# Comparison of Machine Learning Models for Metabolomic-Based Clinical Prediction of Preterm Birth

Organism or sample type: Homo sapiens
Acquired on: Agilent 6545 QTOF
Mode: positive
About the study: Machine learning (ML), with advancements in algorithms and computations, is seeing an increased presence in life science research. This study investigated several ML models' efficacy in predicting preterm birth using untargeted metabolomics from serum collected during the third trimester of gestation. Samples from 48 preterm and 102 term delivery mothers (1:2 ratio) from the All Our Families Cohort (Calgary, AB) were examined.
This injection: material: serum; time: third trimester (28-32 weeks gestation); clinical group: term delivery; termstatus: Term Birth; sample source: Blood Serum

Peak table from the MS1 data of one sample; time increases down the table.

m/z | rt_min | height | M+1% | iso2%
173.031 | 0.67 | 3.1e2 | - | -
97.932 | 0.68 | 3.2e2 | - | -
73.945 | 0.68 | 3.3e2 | - | -
143.959 | 0.72 | 3.7e2 | - | -
255.940 | 0.74 | 3.9e2 | - | -
88.952 | 0.74 | 3.5e2 | - | -
193.996 | 0.74 | 2.8e2 | - | -
74.033 | 0.74 | 6.5e2 | - | -
99.987 | 0.74 | 3.0e2 | - | -
74.531 | 0.75 | 6.4e2 | - | -
82.014 | 0.75 | 5.8e2 | - | -
184.003 | 0.75 | 5.3e2 | - | -
223.988 | 0.75 | 5.1e2 | - | -
93.011 | 0.75 | 3.6e2 | - | -
168.025 | 0.76 | 1.2e3 | - | -
92.015 | 0.76 | 4.6e2 | - | -
188.918 | 0.76 | 4.3e2 | - | -
161.029 | 0.76 | 4.1e2 | - | -
231.907 | 0.76 | 3.2e2 | - | -
128.019 | 0.76 | 2.7e2 | - | -
68.982 | 0.76 | 8.5e2 | - | -
66.019 | 0.76 | 8.4e2 | - | -
198.940 | 0.76 | 5.4e2 | - | -
157.083 | 0.77 | 1.2e3 | - | -
214.917 | 0.77 | 8.8e2 | - | -
172.940 | 0.77 | 4.2e2 | - | -
130.086 | 0.77 | 1.1e3 | - | -
309.165 | 0.78 | 9.9e2 | - | -
133.133 | 0.78 | 7.6e2 | - | -
161.165 | 0.78 | 6.1e2 | - | -
113.108 | 0.78 | 3.6e2 | - | -
163.144 | 0.78 | 2.6e2 | - | -
156.077 | 0.78 | 8.5e2 | - | -
152.947 | 0.78 | 4.4e2 | - | -
64.016 | 0.78 | 3.6e2 | - | -
288.921 | 0.79 | 1.4e3 | - | -
220.934 | 0.79 | 1.4e3 | - | -
147.149 | 0.79 | 1.1e3 | - | -
272.943 | 0.79 | 6.5e2 | - | -
204.956 | 0.79 | 5.6e2 | - | -
304.893 | 0.79 | 3.8e2 | - | -
243.940 | 0.79 | 7.8e2 | - | -
356.907 | 0.79 | 6.2e2 | - | -
424.895 | 0.79 | 5.2e2 | - | -
169.094 | 0.79 | 4.8e2 | - | -
156.042 | 0.79 | 4.4e2 | - | -
212.040 | 0.80 | 2.9e2 | - | -
472.899 | 0.81 | 4.1e2 | - | -
259.064 | 0.81 | 3.0e2 | - | -
608.872 | 0.81 | 6.3e2 | - | -
327.050 | 0.82 | 5.6e2 | - | -
540.887 | 0.82 | 4.4e2 | - | -
287.070 | 0.82 | 6.8e2 | - | -
778.834 | 0.83 | 4.7e2 | - | -
355.056 | 0.83 | 4.1e2 | - | -
235.056 | 0.83 | 4.0e2 | - | -
600.880 | 0.83 | 1.0e3 | - | -
676.857 | 0.83 | 8.6e2 | - | -
872.828 | 0.83 | 8.3e2 | - | -
940.816 | 0.83 | 7.5e2 | - | -
642.861 | 0.83 | 4.7e2 | - | -
703.362 | 0.83 | 4.1e2 | - | -
771.350 | 0.83 | 3.3e2 | - | -
737.356 | 0.83 | 3.1e2 | - | -
310.911 | 0.84 | 1.0e3 | - | -
744.845 | 0.84 | 7.5e2 | - | -
106.951 | 0.84 | 6.8e2 | - | -
812.830 | 0.84 | 6.1e2 | - | -
880.818 | 0.84 | 4.5e2 | - | -
948.803 | 0.84 | 3.6e2 | - | -
804.842 | 0.84 | 1.1e3 | - | -
786.822 | 0.84 | 6.7e2 | - | -
710.848 | 0.84 | 6.4e2 | - | -
846.822 | 0.84 | 3.4e2 | - | -
454.202 | 0.85 | 1.2e3 | - | -
364.052 | 0.85 | 1.1e3 | - | -
650.847 | 0.85 | 9.4e2 | - | -
514.873 | 0.85 | 9.3e2 | - | -
582.860 | 0.85 | 8.8e2 | - | -
718.835 | 0.85 | 8.4e2 | - | -
854.810 | 0.85 | 5.4e2 | - | -
476.183 | 0.85 | 4.9e2 | - | -
244.924 | 0.85 | 4.8e2 | - | -
914.809 | 0.85 | 2.8e2 | - | -
552.040 | 0.85 | 1.4e3 | - | -
620.027 | 0.85 | 9.9e2 | - | -
688.015 | 0.86 | 3.4e2 | - | -
692.832 | 0.87 | 1.4e3 | - | -
760.819 | 0.87 | 1.2e3 | - | -
422.880 | 0.87 | 1.0e3 | - | -
354.894 | 0.87 | 6.4e2 | - | -
269.993 | 0.87 | 5.0e2 | - | -
134.018 | 0.88 | 1.4e3 | - | -
406.036 | 0.88 | 1.3e3 | - | -
410.854 | 0.88 | 1.1e3 | - | -
232.896 | 0.88 | 9.6e2 | - | -
284.909 | 0.88 | 9.5e2 | - | -
169.058 | 0.88 | 9.4e2 | - | -
164.029 | 0.88 | 6.6e2 | - | -
198.974 | 0.88 | 5.8e2 | - | -
302.073 | 0.88 | 4.5e2 | - | -
271.039 | 0.88 | 9.6e2 | - | -
393.149 | 0.89 | 1.4e3 | - | -
317.157 | 0.89 | 7.8e2 | - | -
96.922 | 0.89 | 5.3e2 | - | -
198.862 | 0.89 | 1.0e3 | - | -
82.944 | 0.89 | 6.8e2 | - | -
453.966 | 0.89 | 4.8e2 | - | -
455.963 | 0.89 | 4.4e2 | - | -
138.906 | 0.89 | 3.1e2 | - | -
254.823 | 0.90 | 1.2e3 | - | -
378.924 | 0.90 | 1.1e3 | - | -
320.966 | 0.90 | 1.0e3 | - | -
258.817 | 0.90 | 8.3e2 | - | -
372.736 | 0.90 | 6.4e2 | - | -
492.844 | 0.90 | 4.8e2 | - | -
312.781 | 0.90 | 3.5e2 | - | -
129.066 | 0.90 | 1.2e3 | - | -
193.155 | 0.90 | 1.1e3 | - | -
389.178 | 0.90 | 4.9e2 | - | -
380.921 | 0.90 | 3.1e2 | - | -
376.927 | 0.91 | 1.0e3 | - | -
231.144 | 0.91 | 9.2e2 | - | -
129.102 | 0.91 | 7.5e2 | - | -
371.167 | 0.91 | 5.6e2 | - | -
384.118 | 0.91 | 4.6e2 | - | -
106.112 | 0.91 | 4.3e2 | - | -
152.022 | 0.92 | 8.9e2 | - | -
196.865 | 0.92 | 8.9e2 | - | -
249.155 | 0.92 | 6.1e2 | - | -
106.086 | 0.92 | 4.5e2 | - | -
94.065 | 0.92 | 3.7e2 | - | -
90.091 | 0.92 | 3.2e2 | - | -
318.968 | 0.92 | 1.4e3 | - | -
398.004 | 0.92 | 5.8e2 | - | -
60.055 | 0.92 | 3.1e2 | - | -
154.059 | 0.93 | 1.0e3 | - | -
396.008 | 0.93 | 7.7e2 | - | -
160.036 | 0.93 | 1.2e3 | - | -
231.043 | 0.93 | 6.3e2 | - | -
170.079 | 0.94 | 1.4e3 | - | -
237.051 | 0.94 | 1.1e3 | - | -
328.128 | 0.94 | 6.7e2 | - | -
263.008 | 0.94 | 6.2e2 | - | -
279.142 | 0.94 | 4.2e2 | - | -
499.032 | 0.94 | 3.5e2 | - | -
152.069 | 0.94 | 1.1e3 | - | -
305.206 | 0.94 | 4.1e2 | - | -
358.162 | 0.95 | 6.6e2 | - | -
233.080 | 0.95 | 4.5e2 | - | -
236.054 | 0.95 | 3.0e2 | - | -
257.160 | 0.95 | 1.4e3 | - | -
219.170 | 0.95 | 1.2e3 | - | -
100.112 | 0.95 | 9.6e2 | - | -
275.170 | 0.95 | 7.0e2 | - | -
287.195 | 0.95 | 5.9e2 | - | -
229.119 | 0.96 | 8.2e2 | - | -
159.063 | 0.97 | 6.7e2 | - | -
93.055 | 0.97 | 5.9e2 | - | -
313.049 | 0.97 | 4.2e2 | - | -
332.166 | 0.97 | 7.1e2 | - | -
126.055 | 0.97 | 5.7e2 | - | -
120.065 | 0.98 | 1.1e3 | - | -
365.300 | 0.98 | 7.9e2 | - | -
446.174 | 0.98 | 5.0e2 | - | -
182.079 | 0.98 | 4.0e2 | - | -
245.074 | 0.98 | 3.5e2 | - | -
120.091 | 0.98 | 3.2e2 | - | -
234.169 | 0.98 | 8.6e2 | - | -
142.047 | 0.98 | 7.9e2 | - | -
217.154 | 0.98 | 7.5e2 | - | -
143.117 | 0.98 | 7.4e2 | - | -
146.092 | 0.98 | 6.9e2 | - | -
215.140 | 0.98 | 6.5e2 | - | -
176.128 | 0.98 | 5.6e2 | - | -
178.086 | 0.98 | 5.0e2 | - | -
176.101 | 0.98 | 3.8e2 | - | -
185.098 | 0.98 | 3.0e2 | - | -
212.089 | 0.98 | 2.8e2 | - | -
156.138 | 0.99 | 1.1e3 | - | -
240.083 | 0.99 | 1.1e3 | - | -
204.124 | 0.99 | 5.5e2 | - | -
187.108 | 0.99 | 5.4e2 | - | -
154.084 | 0.99 | 5.1e2 | - | -
208.094 | 0.99 | 5.1e2 | - | -
311.196 | 0.99 | 5.0e2 | - | -
281.142 | 0.99 | 3.0e2 | - | -
108.044 | 0.99 | 2.9e2 | - | -
216.098 | 0.99 | 1.4e3 | - | -
282.119 | 0.99 | 9.8e2 | - | -
306.151 | 0.99 | 6.6e2 | - | -
218.174 | 0.99 | 6.4e2 | - | -
98.096 | 0.99 | 5.9e2 | - | -
211.107 | 0.99 | 5.3e2 | - | -
299.145 | 0.99 | 5.2e2 | - | -
157.097 | 0.99 | 4.6e2 | - | -
204.158 | 0.99 | 4.6e2 | - | -
102.055 | 0.99 | 4.2e2 | - | -
210.074 | 0.99 | 4.0e2 | - | -
249.095 | 0.99 | 3.4e2 | - | -
